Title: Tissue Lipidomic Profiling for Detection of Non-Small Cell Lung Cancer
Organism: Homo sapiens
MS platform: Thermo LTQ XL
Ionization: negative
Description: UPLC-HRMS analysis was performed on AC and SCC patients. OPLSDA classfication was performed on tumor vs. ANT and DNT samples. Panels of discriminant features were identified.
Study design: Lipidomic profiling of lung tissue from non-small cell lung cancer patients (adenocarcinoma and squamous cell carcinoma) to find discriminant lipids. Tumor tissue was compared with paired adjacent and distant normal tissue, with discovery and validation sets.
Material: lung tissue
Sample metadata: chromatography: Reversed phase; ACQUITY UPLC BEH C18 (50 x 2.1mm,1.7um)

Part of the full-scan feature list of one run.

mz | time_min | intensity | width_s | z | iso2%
124.9976 | 8.04 | 1.3e6 | 52 | - | -
112.9839 | 8.08 | 1.2e6 | 32 | - | -
133.0126 | 8.08 | 7.5e5 | 21 | - | -
126.9688 | 8.08 | 5.6e5 | 138 | - | -
830.5908 | 8.11 | 3.4e7 | 24 | 1 | 15
792.5766 | 8.23 | 9.7e5 | 16 | 1 | 13
652.5123 | 8.23 | 6.6e5 | 15 | 1 | 10
736.5275 | 8.31 | 2.5e6 | 40 | 1 | -
145.9980 | 8.31 | 7.4e5 | 9 | 1 | -
863.5640 | 8.33 | 9.2e6 | 32 | 1 | 17
133.9980 | 8.33 | 7.1e5 | 12 | 1 | -
690.5069 | 8.33 | 6.3e5 | 23 | 1 | -
118.0030 | 8.34 | 1.2e6 | 20 | - | -
777.6096 | 8.40 | 5.7e5 | 27 | 1 | -
716.5225 | 8.42 | 5.5e6 | 32 | 1 | -
118.0030 | 8.42 | 1.2e6 | 12 | - | -
762.5282 | 8.42 | 1.1e6 | 30 | 1 | -
133.9980 | 8.42 | 6.8e5 | 6 | - | -
766.5383 | 8.50 | 3.1e7 | 29 | 1 | 13
792.5504 | 8.50 | 1.8e6 | 18 | 1 | 15
889.5793 | 8.50 | 9.2e5 | 30 | 1 | -
718.5294 | 8.54 | 7.1e5 | 31 | - | -
596.5249 | 8.56 | 7.6e5 | 20 | 1 | 11
788.5444 | 8.58 | 7.1e7 | 36 | 1 | 13
775.5481 | 8.58 | 1.3e7 | 28 | 1 | -
584.5250 | 8.58 | 3.1e6 | 27 | 1 | 9
762.5643 | 8.58 | 3.0e6 | 28 | 1 | -
838.5960 | 8.65 | 6.3e5 | 24 | 1 | -
118.0030 | 8.67 | 1.2e6 | 15 | 1 | -
856.6054 | 8.69 | 5.2e6 | 24 | 1 | 17
145.9980 | 8.69 | 8.3e5 | 17 | - | -
774.5427 | 8.71 | 4.6e6 | 22 | - | -
792.5763 | 8.71 | 1.8e6 | 20 | 1 | 14
112.9839 | 8.71 | 6.5e5 | 5 | - | -
133.9980 | 8.73 | 6.2e5 | 16 | - | -
231.9307 | 8.75 | 7.2e5 | 7 | - | -
112.9839 | 8.79 | 7.1e5 | 10 | 1 | -
742.5382 | 8.83 | 1.3e7 | 24 | 1 | 12
814.5590 | 8.83 | 3.3e6 | 45 | 1 | 15
818.5907 | 8.83 | 1.5e6 | 25 | 1 | 16
802.5591 | 8.84 | 1.7e6 | 44 | 1 | -
790.5956 | 8.92 | 5.2e6 | 25 | 1 | 10
764.5797 | 8.92 | 4.6e6 | 24 | 1 | 10
145.9981 | 8.92 | 8.0e5 | 27 | - | -
112.9839 | 8.96 | 8.1e5 | 8 | - | -
840.6116 | 9.02 | 1.1e6 | 23 | - | -
191.0185 | 9.06 | 9.5e5 | 98 | - | -
133.9980 | 9.11 | 6.0e5 | 7 | - | -
118.0031 | 9.13 | 1.1e6 | 17 | - | -
816.6114 | 9.13 | 5.7e5 | 43 | - | -
112.9839 | 9.17 | 9.2e5 | 35 | - | -
133.9980 | 9.27 | 6.1e5 | 17 | - | -
882.6216 | 9.31 | 1.6e6 | 23 | 1 | 15
792.5503 | 9.31 | 9.1e5 | 29 | 1 | -
768.5535 | 9.38 | 3.6e6 | 28 | 1 | 14
674.5119 | 9.38 | 6.3e5 | 29 | - | -
750.5437 | 9.42 | 2.2e7 | 29 | 1 | 13
777.5625 | 9.44 | 2.5e6 | 42 | - | -
700.5278 | 9.48 | 8.8e6 | 28 | 1 | 11
775.9503 | 9.50 | 1.1e6 | 21 | 2 | -
610.5406 | 9.81 | 3.8e6 | 23 | 1 | 10
600.5120 | 9.81 | 9.7e5 | 24 | - | -
806.5906 | 9.83 | 1.1e7 | 24 | 1 | 14
133.9980 | 9.87 | 7.0e5 | 16 | - | -
627.5308 | 9.87 | 6.2e5 | 39 | 1 | -
678.5279 | 9.89 | 1.5e6 | 19 | 1 | 11
118.0031 | 9.89 | 1.1e6 | 240 | - | -
145.9981 | 9.89 | 7.7e5 | 43 | - | -
803.6269 | 9.91 | 4.3e6 | 27 | 1 | 13
726.5432 | 9.91 | 2.8e6 | 44 | 1 | 12
133.9980 | 9.96 | 6.1e5 | 30 | - | -
832.6064 | 9.98 | 1.4e7 | 31 | 1 | 15
794.5693 | 10.04 | 4.2e6 | 26 | 1 | 15
855.6585 | 10.06 | 1.1e7 | 33 | 1 | 17
662.5721 | 10.06 | 6.4e5 | 31 | 1 | -
829.6426 | 10.14 | 1.7e6 | 55 | 1 | 16
858.6219 | 10.22 | 1.3e6 | 43 | 1 | -
688.5876 | 10.29 | 7.1e5 | 40 | 1 | 15
145.9981 | 10.31 | 5.8e5 | 26 | - | -
609.5566 | 10.55 | 1.0e6 | 25 | 1 | -
133.9980 | 10.60 | 5.8e5 | 27 | - | -
112.9839 | 10.62 | 1.2e6 | 78 | - | -
744.5542 | 10.74 | 1.1e7 | 32 | 1 | 12
145.9981 | 10.86 | 5.5e5 | 12 | - | -
842.5905 | 10.88 | 1.9e6 | 40 | 1 | 15
770.5692 | 10.96 | 7.2e5 | 51 | 1 | -
816.5749 | 11.00 | 1.9e6 | 35 | 1 | -
843.6592 | 11.06 | 1.1e6 | 50 | 1 | 16
145.9981 | 11.06 | 5.8e5 | 95 | - | -
778.5766 | 11.19 | 3.4e6 | 31 | 1 | 14
817.6433 | 11.27 | 7.3e5 | 32 | - | -
612.5564 | 11.31 | 5.5e5 | 24 | 1 | 9
792.6113 | 11.57 | 7.2e5 | 32 | - | -
112.9839 | 12.05 | 1.6e6 | 69 | - | -
728.5591 | 12.13 | 2.2e6 | 47 | 1 | 13
776.9584 | 12.33 | 8.6e5 | 27 | 2 | -
857.6749 | 12.54 | 2.1e7 | 37 | 1 | -
112.9839 | 12.54 | 1.5e6 | 8 | - | -
124.9977 | 12.54 | 1.2e6 | 19 | - | -
145.9981 | 12.60 | 6.1e5 | 11 | - | -
732.5749 | 12.62 | 1.3e6 | 28 | 1 | -
112.9839 | 12.70 | 1.6e6 | 15 | - | -
145.9981 | 12.70 | 5.8e5 | 16 | - | -
706.5592 | 12.78 | 1.7e6 | 22 | 1 | 11
638.5719 | 12.84 | 2.4e6 | 43 | 1 | -
112.9839 | 12.91 | 1.5e6 | 10 | - | -
758.5904 | 12.95 | 5.0e6 | 34 | 1 | 13
124.9976 | 13.03 | 1.0e6 | 21 | - | -
680.5743 | 13.09 | 2.0e6 | 34 | 1 | 37
707.5930 | 13.09 | 1.6e6 | 35 | 1 | 13
690.6034 | 13.28 | 1.1e7 | 38 | 1 | -
664.5876 | 13.30 | 2.4e6 | 33 | 1 | -
831.6585 | 13.32 | 9.5e6 | 55 | 1 | -
844.6433 | 13.32 | 1.3e6 | 12 | 1 | 45
883.6896 | 13.32 | 6.2e5 | 48 | 1 | -
922.6569 | 13.34 | 7.9e5 | 12 | 1 | 22
854.6712 | 13.36 | 8.7e6 | 13 | 1 | 17
798.6005 | 13.36 | 8.3e5 | 17 | 1 | 14
772.5844 | 13.38 | 1.5e6 | 14 | 1 | 12
828.6557 | 13.40 | 5.5e6 | 12 | 1 | 16
637.5877 | 13.40 | 9.8e5 | 10 | 1 | -
818.6272 | 13.40 | 7.7e5 | 9 | 1 | 40
822.6000 | 13.40 | 5.8e5 | 12 | 1 | -
860.6909 | 13.42 | 2.6e6 | 12 | 1 | 6
870.6213 | 13.42 | 2.5e6 | 19 | 1 | 17
885.5483 | 13.42 | 1.3e6 | 29 | 1 | -
118.0030 | 13.42 | 6.9e5 | 5 | - | -
766.5379 | 13.44 | 7.5e5 | 32 | 1 | -
830.5897 | 13.44 | 6.4e5 | 25 | - | -
844.6060 | 13.46 | 7.0e6 | 16 | 1 | 14
833.6688 | 13.46 | 2.3e6 | 20 | 1 | 13
896.6386 | 13.46 | 7.4e5 | 13 | 1 | 16
871.6910 | 13.48 | 2.2e6 | 13 | 1 | 17
788.5434 | 13.51 | 5.3e6 | 44 | 1 | 14
750.5431 | 13.51 | 1.0e6 | 42 | - | -
710.6298 | 13.51 | 1.0e6 | 9 | 1 | 9
816.5745 | 13.51 | 1.0e6 | 32 | 1 | -
842.5900 | 13.51 | 9.8e5 | 35 | 1 | -
786.5277 | 13.51 | 5.8e5 | 34 | 1 | -
845.6743 | 13.53 | 2.0e7 | 10 | 1 | 16
652.5876 | 13.53 | 1.9e6 | 9 | 1 | 9
810.5274 | 13.53 | 6.2e5 | 30 | 1 | -
922.6914 | 13.55 | 1.2e6 | 10 | 1 | 21
746.5914 | 13.55 | 6.4e5 | 13 | 1 | 12
678.6031 | 13.57 | 3.7e6 | 14 | 1 | -
640.5877 | 13.57 | 7.1e5 | 10 | 1 | 14
896.6747 | 13.59 | 5.4e5 | 9 | 1 | -
832.6178 | 13.61 | 2.1e6 | 9 | 1 | 21
776.9580 | 13.63 | 9.0e5 | 31 | 2 | -
875.6848 | 13.63 | 8.9e5 | 9 | 1 | -
806.6055 | 13.65 | 1.5e6 | 13 | 1 | -
756.5900 | 13.65 | 1.4e6 | 12 | 1 | -
898.6888 | 13.65 | 8.1e5 | 10 | 1 | 15
1180.7923 | 13.67 | 2.2e6 | 8 | 1 | 27
782.6057 | 13.67 | 8.5e5 | 15 | 1 | -
842.6711 | 13.69 | 3.8e6 | 9 | 1 | 14
676.6239 | 13.69 | 2.0e6 | 9 | 1 | 11
874.6959 | 13.71 | 5.7e5 | 14 | - | -
650.6083 | 13.73 | 1.5e6 | 9 | 1 | 10
808.6215 | 13.73 | 9.5e5 | 12 | 1 | 15
885.7050 | 13.75 | 2.2e6 | 9 | 1 | 18
858.6238 | 13.75 | 7.3e5 | 14 | 1 | -
682.5901 | 13.76 | 4.1e6 | 13 | 1 | 34
709.6089 | 13.76 | 2.0e6 | 16 | 1 | -
692.6194 | 13.78 | 6.5e7 | 10 | 1 | 12
760.6058 | 13.78 | 1.0e7 | 13 | 1 | 12
1018.7395 | 13.78 | 1.2e6 | 10 | 1 | 23
124.9976 | 13.78 | 1.0e6 | 5 | - | -
646.6123 | 13.78 | 9.8e5 | 9 | 1 | 12
859.6903 | 13.80 | 6.2e7 | 10 | 1 | 16
799.6660 | 13.80 | 1.0e6 | 10 | 1 | 16
666.6034 | 13.82 | 2.0e7 | 9 | 1 | 11
734.5903 | 13.82 | 3.2e6 | 10 | 1 | 13
872.6814 | 13.82 | 1.8e6 | 10 | 1 | -
718.6342 | 13.82 | 1.6e6 | 9 | 1 | 13
656.5742 | 13.82 | 1.5e6 | 10 | 1 | 28
927.6767 | 13.82 | 1.2e6 | 17 | 1 | 21
145.9980 | 13.82 | 5.5e5 | 30 | - | -
112.9840 | 13.84 | 1.4e6 | 10 | - | -
118.0030 | 13.84 | 8.3e5 | 32 | - | -
826.6319 | 13.88 | 6.6e5 | 14 | 1 | -
771.6373 | 13.88 | 6.6e5 | 7 | 1 | 19
133.9980 | 13.88 | 5.6e5 | 16 | - | -
800.6158 | 13.92 | 9.4e5 | 9 | 1 | 14
856.6873 | 13.94 | 1.2e7 | 8 | 1 | -
924.6720 | 13.94 | 8.5e5 | 9 | 1 | 17
664.6240 | 13.98 | 5.8e5 | 13 | 1 | -
872.6375 | 14.00 | 2.2e6 | 22 | 1 | 16
706.6345 | 14.02 | 1.3e6 | 13 | 1 | -
873.7060 | 14.06 | 2.1e6 | 11 | 1 | 13
680.6191 | 14.07 | 8.2e6 | 8 | 1 | 11
748.6060 | 14.07 | 1.9e6 | 12 | 1 | 13
670.5902 | 14.07 | 8.1e5 | 13 | 1 | 35
112.9839 | 14.09 | 1.7e6 | 17 | - | -
669.6224 | 14.09 | 6.4e5 | 13 | 1 | -
710.6321 | 14.11 | 8.2e5 | 9 | - | -
810.6372 | 14.11 | 8.0e5 | 12 | 1 | 17
118.0031 | 14.11 | 6.3e5 | 22 | - | -
678.6397 | 14.21 | 2.0e6 | 9 | 1 | 10
720.6502 | 14.27 | 9.6e5 | 11 | 1 | 15
